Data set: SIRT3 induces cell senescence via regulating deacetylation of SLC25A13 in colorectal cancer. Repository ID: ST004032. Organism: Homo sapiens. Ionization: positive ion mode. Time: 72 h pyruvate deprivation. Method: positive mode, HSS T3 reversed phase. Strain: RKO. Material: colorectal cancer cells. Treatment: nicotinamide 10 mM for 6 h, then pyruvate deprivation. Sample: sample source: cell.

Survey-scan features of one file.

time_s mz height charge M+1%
65 83.015 6.2e5 - -
65 231.034 6.0e5 - -
65 189.024 5.9e5 - -
65 159.013 5.9e5 - -
65 188.076 5.6e5 - -
65 208.954 5.6e5 - -
65 84.012 5.4e5 - -
65 170.029 5.0e5 - -
65 198.060 4.5e5 - -
65 187.081 4.4e5 - -
65 244.946 4.2e5 - -
65 160.045 4.0e5 - -
65 132.014 3.4e5 - -
65 258.989 3.2e5 - -
66 112.112 2.9e6 1 10
66 82.537 1.8e6 - -
66 286.957 5.1e5 - -
66 261.029 4.0e5 - -
66 99.029 3.6e5 - -
67 133.097 2.6e6 - -
67 124.039 1.1e6 - -
67 115.086 3.9e5 - -
67 268.959 2.1e6 - -
67 154.979 1.8e6 - -
67 318.936 1.7e6 - -
67 203.222 1.5e6 - -
67 386.923 1.3e6 - -
67 143.033 1.2e6 - -
67 454.910 1.1e6 - -
67 522.897 9.9e5 - -
67 136.969 7.2e5 - -
67 177.995 3.6e5 - -
68 658.870 9.4e5 - -
68 243.941 7.2e5 - -
68 862.832 6.6e5 - -
68 225.914 4.6e5 - -
68 509.017 3.8e5 - -
68 379.915 3.7e5 - -
69 476.905 5.1e6 1 25
69 680.866 3.9e6 1 26
69 748.853 3.3e6 1 27
69 884.827 1.8e6 - -
69 827.836 7.9e5 - -
69 555.889 7.8e5 - -
69 1020.802 7.3e5 - -
69 96.841 6.2e5 - -
69 658.370 5.2e5 - -
69 211.093 4.6e5 - -
69 393.081 4.4e5 - -
69 130.142 4.2e5 - -
69 896.324 3.6e5 - -
69 954.813 3.5e5 - -
70 612.879 4.2e6 1 22
70 83.022 2.8e6 - -
70 816.840 2.6e6 1 25
70 589.882 1.6e6 1 52
70 217.046 1.6e6 - -
70 725.856 1.3e6 1 62
70 106.026 1.3e6 - -
70 124.037 1.3e6 - -
70 793.843 1.2e6 1 60
70 136.048 1.1e6 - -
70 929.817 9.2e5 - -
70 997.805 8.0e5 - -
70 665.856 7.8e5 - -
70 699.849 7.6e5 - -
70 624.377 6.0e5 - -
70 137.093 5.9e5 - -
70 217.104 5.6e5 - -
70 195.098 5.5e5 - -
70 801.830 4.9e5 - -
70 181.046 4.6e5 - -
70 886.827 4.5e5 - -
70 165.015 4.3e5 - -
70 141.015 4.2e5 - -
70 492.879 4.2e5 - -
70 157.046 4.0e5 - -
70 187.057 3.9e5 - -
70 120.987 3.9e5 - -
70 200.040 3.7e5 - -
70 205.154 3.7e5 - -
71 582.860 5.1e6 - -
71 974.809 5.1e6 - -
71 544.892 4.9e6 1 22
71 650.847 4.6e6 - -
71 608.866 4.2e6 - -
71 718.834 4.2e6 - -
71 676.853 4.0e6 - -
71 113.057 3.8e6 - -
71 532.893 3.7e6 - -
71 309.202 3.6e6 1 18
71 574.873 3.3e6 - -
71 786.821 3.1e6 - -
71 327.050 2.7e6 - -
71 854.808 2.6e6 - -
71 778.834 2.6e6 - -
71 185.041 2.6e6 - -
71 691.863 2.0e6 - -
71 657.869 1.7e6 - -
71 531.012 1.6e6 - -
